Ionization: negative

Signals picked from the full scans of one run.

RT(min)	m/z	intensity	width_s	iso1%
16.83	959.662	3.8e1	6	-
16.83	449.336	3.7e1	10	-
16.83	1023.706	3.6e1	4	-
16.83	1064.785	2.9e1	5	-
16.84	945.661	6.2e1	14	-
16.84	668.508	3.9e1	5	-
16.84	219.847	3.3e1	17	-
16.84	828.609	2.5e1	3	-
16.84	712.519	8.1e1	4	-
16.84	529.437	7.5e1	3	-
16.84	682.517	6.7e1	23	-
16.84	707.531	6.2e1	5	-
16.84	913.640	5.8e1	6	91
16.84	653.505	5.8e1	8	-
16.84	774.585	5.6e1	4	-
16.84	943.659	5.3e1	19	-
16.84	659.493	5.2e1	7	-
16.84	1021.687	5.1e1	5	-
16.84	965.676	4.4e1	6	-
16.84	135.897	4.1e1	7	-
16.84	856.617	4.0e1	9	-
16.84	617.470	3.9e1	5	-
16.84	763.574	3.6e1	5	-
16.84	1077.767	1.9e1	7	-
16.85	833.607	1.1e2	14	-
16.85	701.508	8.7e1	9	-
16.85	466.339	8.1e1	19	-
16.85	627.449	7.8e1	6	-
16.85	819.606	7.6e1	3	-
16.85	934.669	5.9e1	7	-
16.85	923.625	5.8e1	4	59
16.85	911.624	5.8e1	8	-
16.85	802.573	5.7e1	6	-
16.85	673.515	5.6e1	7	-
16.85	325.183	4.3e1	8	-
16.85	772.563	3.6e1	3	-
16.85	395.263	3.5e1	4	-
16.85	979.681	3.2e1	5	-
16.85	339.201	3.2e1	25	-
16.85	764.571	3.2e1	4	-
16.85	1049.689	3.0e1	6	-
16.85	948.681	2.9e1	7	-
16.85	792.592	2.8e1	3	-
16.85	1179.853	2.6e1	5	-
16.85	752.535	2.2e1	5	-
16.85	1006.697	2.2e1	7	-
16.86	890.668	1.1e2	19	83
16.86	787.572	8.5e1	15	-
16.86	790.563	7.5e1	3	-
16.86	875.644	6.6e1	5	-
16.86	715.514	6.6e1	18	-
16.86	733.537	5.1e1	4	-
16.86	696.538	5.1e1	8	-
16.86	993.694	4.4e1	3	-
16.86	710.533	4.3e1	4	-
16.86	781.597	4.3e1	7	-
16.86	892.654	4.2e1	3	-
16.86	914.667	4.1e1	6	-
16.86	708.515	4.1e1	5	-
16.86	865.607	3.7e1	6	-
16.86	1005.708	3.6e1	10	-
16.86	869.598	3.5e1	4	-
16.86	1007.710	2.7e1	5	-
16.86	277.149	2.5e1	7	-
16.87	667.511	7.1e1	6	-
16.87	479.324	6.7e1	4	-
16.87	806.590	4.2e1	3	-
16.87	483.333	3.7e1	9	-
16.87	858.615	3.6e1	4	-
16.87	747.476	3.0e1	2	-
16.87	954.645	2.7e1	6	-
16.87	517.432	2.5e1	7	-
16.87	1038.744	2.1e1	9	-
16.88	803.568	9.6e1	17	66
16.88	935.667	4.8e1	7	-
16.88	912.626	4.2e1	5	-
16.88	604.506	2.7e1	3	-
16.89	523.354	6.1e1	8	-
16.89	585.401	6.1e1	6	-
16.89	751.578	3.6e1	4	-
16.89	922.638	3.0e1	2	-
16.89	985.604	2.5e1	6	-
16.89	169.836	2.1e1	5	-
16.90	482.346	7.9e1	4	-
16.90	950.645	3.9e1	6	-
16.90	778.586	2.4e1	5	-
16.90	975.669	2.3e1	4	-
16.90	739.552	5.8e1	5	-
16.90	827.588	4.9e1	4	-
16.90	767.597	3.4e1	5	-
16.90	543.423	3.4e1	5	-
16.91	1021.701	6.5e1	8	-
16.91	947.680	4.9e1	9	-
16.91	485.293	4.7e1	5	-
16.91	793.595	4.3e1	6	-
16.91	893.648	3.8e1	6	-
16.91	1037.734	3.4e1	5	-
16.91	961.653	3.0e1	6	-
16.91	144.922	2.9e1	12	-
16.91	702.507	2.9e1	5	-
